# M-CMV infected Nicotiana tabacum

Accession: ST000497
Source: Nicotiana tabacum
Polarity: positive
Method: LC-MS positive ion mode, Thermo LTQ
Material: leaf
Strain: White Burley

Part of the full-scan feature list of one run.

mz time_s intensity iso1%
909.3 371 4.0e4 -
911.9 371 2.3e4 -
634.7 371 2.2e4 -
766.5 371 2.1e4 61
913.8 371 1.8e4 -
922.2 371 1.7e4 -
892.5 371 1.6e4 -
206.1 371 1.6e4 -
839.6 371 1.5e4 -
955.9 371 1.3e4 -
936.6 371 1.2e4 -
196.2 371 1.1e4 -
575.7 371 1.1e4 -
726.4 371 9.6e3 -
880.8 372 4.5e4 -
756.6 372 4.2e4 62
980.2 372 3.2e4 84
624.5 372 2.6e4 -
913.9 372 1.8e4 91
890.5 372 1.7e4 -
720.7 372 1.7e4 -
224.1 372 1.2e4 -
772.7 372 1.0e4 -
880.1 372 4.8e4 -
878.8 372 2.8e4 -
629.6 372 2.7e4 -
762.7 372 2.3e4 -
873.8 372 1.9e4 51
998.6 372 1.7e4 71
894.7 372 1.6e4 -
884.6 372 1.5e4 -
835.6 372 1.5e4 -
826.6 372 1.4e4 -
820.8 372 1.4e4 -
631.7 372 1.3e4 57
732.8 372 1.2e4 60
791.8 372 1.2e4 -
592.9 372 1.2e4 -
975.5 372 1.2e4 71
850.1 372 1.1e4 -
971.8 372 1.1e4 -
575.9 372 9.6e3 -
272.4 372 9.5e3 -
627.6 373 3.0e4 -
903.8 373 2.6e4 -
626.5 373 2.2e4 -
919.7 373 1.5e4 93
877.8 373 1.5e4 -
653.7 373 1.4e4 -
86.4 373 1.4e4 -
812.6 373 1.4e4 -
912.8 373 1.4e4 -
990.7 373 1.3e4 -
957.1 373 1.1e4 -
940.6 373 1.1e4 -
853.1 373 1.0e4 -
637.6 373 1.0e4 -
950.7 373 9.9e3 -
806.8 373 4.1e4 -
908.8 373 3.1e4 -
761.8 373 1.9e4 -
947.9 373 1.4e4 -
825.4 373 1.4e4 -
652.5 373 1.4e4 -
192.8 373 1.3e4 -
856.7 373 1.3e4 -
585.7 373 1.3e4 -
917.0 373 1.1e4 -
750.9 373 9.6e3 -
599.7 373 3.1e4 -
626.0 373 2.4e4 -
925.6 373 2.0e4 -
784.6 373 2.0e4 -
840.6 373 1.6e4 75
866.4 373 1.6e4 65
972.8 373 1.2e4 -
397.5 373 1.2e4 -
814.7 373 1.1e4 -
898.5 373 1.1e4 -
409.4 373 1.1e4 -
962.9 373 1.0e4 -
462.0 373 1.0e4 -
805.9 374 4.8e4 -
741.7 374 4.3e4 -
593.7 374 3.7e4 -
758.6 374 2.5e4 -
845.1 374 2.2e4 -
625.6 374 2.0e4 -
824.9 374 1.7e4 -
729.6 374 1.4e4 -
728.5 374 1.3e4 -
947.4 374 1.2e4 -
809.8 374 1.1e4 -
712.7 374 9.9e3 -
993.2 374 9.6e3 -
429.5 374 2.1e4 40
909.7 374 2.1e4 -
845.6 374 2.0e4 77
726.1 374 1.2e4 -
881.8 375 4.4e4 -
600.7 375 1.8e4 -
954.5 375 1.5e4 -
789.9 375 1.2e4 65
764.5 375 3.4e4 67
886.7 375 3.4e4 -
767.8 375 3.3e4 -
160.4 375 2.1e4 -
935.6 375 1.1e4 -
861.7 375 1.1e4 -
838.9 375 9.5e3 -
740.6 376 3.9e4 -
882.5 376 3.1e4 -
937.8 376 2.6e4 -
902.8 376 2.3e4 -
901.9 376 2.2e4 -
865.5 376 2.1e4 53
654.6 376 2.0e4 46
636.6 376 1.7e4 -
822.3 376 1.7e4 -
834.8 376 1.5e4 -
857.7 376 1.5e4 52
664.6 376 1.4e4 59
922.9 376 1.4e4 -
919.6 376 1.1e4 -
853.4 376 1.1e4 -
946.8 376 1.0e4 -
447.4 376 9.9e3 -
887.8 376 5.0e4 60
905.5 376 2.7e4 -
445.6 376 1.6e4 -
803.7 376 1.5e4 72
952.7 376 1.2e4 -
419.3 376 1.2e4 -
860.6 376 1.0e4 -
756.1 376 9.7e3 -
802.7 377 5.3e4 49
885.7 377 4.5e4 -
638.0 377 3.8e4 -
141.1 377 2.7e4 -
855.8 377 1.8e4 -
839.9 377 1.5e4 -
890.8 377 1.2e4 -
910.3 377 1.2e4 55
969.9 377 1.2e4 -
934.3 377 1.0e4 -
794.4 377 1.0e4 -
295.6 377 9.8e3 -
698.5 377 4.6e4 -
738.6 377 2.6e4 59
720.7 377 1.8e4 -
953.8 377 1.5e4 -
966.2 377 1.1e4 -
792.2 377 9.7e3 -
883.2 378 2.5e4 -
200.9 378 3.5e4 -
187.0 378 3.4e4 -
601.5 378 1.2e4 -
485.0 378 1.0e4 -
93.0 379 4.5e4 -
139.1 379 3.4e4 -
207.1 379 1.5e4 -
303.4 379 1.4e4 -
204.1 380 4.5e4 -
202.1 380 2.7e4 -
165.0 381 2.6e4 -
105.1 382 2.2e4 -
125.0 382 1.8e4 -
97.8 382 4.0e4 -
288.1 383 1.2e4 -
246.1 383 9.6e3 -
305.1 383 1.9e4 -
193.2 383 1.7e4 -
138.3 383 1.0e4 -
295.1 384 2.9e4 -
194.0 384 2.3e4 -
232.1 384 1.2e4 -
94.1 384 1.3e4 -
105.9 385 4.4e4 -
233.2 385 1.0e4 -
80.2 385 9.6e3 -
196.9 386 5.0e4 -
237.1 386 9.6e3 -
179.3 387 2.0e4 -
188.1 387 1.6e4 -
295.9 387 1.5e4 -
186.1 387 4.6e4 -
212.1 387 1.3e4 -
213.0 388 2.5e4 -
286.1 390 1.1e4 -
211.0 390 1.2e4 -
162.1 390 1.7e4 -
303.6 391 2.6e4 -
200.1 392 2.7e4 -
195.2 392 5.7e4 -
310.0 394 1.1e4 -
209.9 396 3.1e4 -
96.3 405 3.9e4 -
303.6 407 2.2e4 -
303.5 412 1.1e4 -
303.5 418 1.2e4 -
